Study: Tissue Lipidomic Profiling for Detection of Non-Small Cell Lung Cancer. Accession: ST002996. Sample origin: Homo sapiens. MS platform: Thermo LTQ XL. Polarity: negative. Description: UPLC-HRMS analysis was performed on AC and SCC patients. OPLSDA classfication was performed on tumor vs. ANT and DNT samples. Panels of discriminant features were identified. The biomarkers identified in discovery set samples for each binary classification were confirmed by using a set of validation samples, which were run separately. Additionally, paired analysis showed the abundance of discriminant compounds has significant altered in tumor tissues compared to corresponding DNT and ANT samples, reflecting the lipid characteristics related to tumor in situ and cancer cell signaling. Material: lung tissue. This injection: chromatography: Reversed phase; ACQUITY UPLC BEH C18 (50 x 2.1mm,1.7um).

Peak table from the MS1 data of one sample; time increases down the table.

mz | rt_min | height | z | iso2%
168.0558 | 7.22 | 6.8e4 | - | -
188.0093 | 7.22 | 6.1e4 | - | -
172.0142 | 7.22 | 5.3e4 | - | -
220.0623 | 7.22 | 5.3e4 | - | -
279.0528 | 7.24 | 2.3e5 | - | -
260.9832 | 7.24 | 9.1e4 | - | -
147.0297 | 7.24 | 8.3e4 | - | -
196.0508 | 7.24 | 7.9e4 | - | -
191.1068 | 7.24 | 7.6e4 | - | -
173.0347 | 7.24 | 6.2e4 | - | -
174.0664 | 7.24 | 5.8e4 | - | -
290.0689 | 7.26 | 2.7e5 | - | -
380.0883 | 7.26 | 1.5e5 | - | -
260.0579 | 7.26 | 9.6e4 | - | -
236.0573 | 7.26 | 7.6e4 | - | -
188.0457 | 7.26 | 6.2e4 | - | -
211.0255 | 7.26 | 6.0e4 | - | -
134.8934 | 7.26 | 5.2e4 | - | -
278.0928 | 7.28 | 2.3e5 | - | -
183.0750 | 7.28 | 7.4e4 | - | -
814.5527 | 7.28 | 6.3e4 | - | -
194.0351 | 7.28 | 5.7e4 | - | -
205.0975 | 7.28 | 5.4e4 | - | -
219.0451 | 7.30 | 1.8e5 | - | -
233.0465 | 7.30 | 5.5e4 | - | -
1113.6877 | 7.30 | 5.2e4 | - | -
762.5645 | 7.31 | 2.9e5 | 1 | -
123.0074 | 7.31 | 1.1e5 | - | -
184.0617 | 7.31 | 6.7e4 | - | -
280.0926 | 7.33 | 1.1e5 | - | -
186.0664 | 7.33 | 7.7e4 | - | -
293.0686 | 7.33 | 6.9e4 | - | -
162.0662 | 7.35 | 7.4e4 | - | -
185.0348 | 7.35 | 6.2e4 | - | -
123.0187 | 7.35 | 5.8e4 | - | -
180.0301 | 7.35 | 5.5e4 | - | -
201.0409 | 7.37 | 6.7e4 | - | -
297.2435 | 7.37 | 6.3e4 | - | -
322.0832 | 7.37 | 6.0e4 | - | -
221.0242 | 7.37 | 5.3e4 | - | -
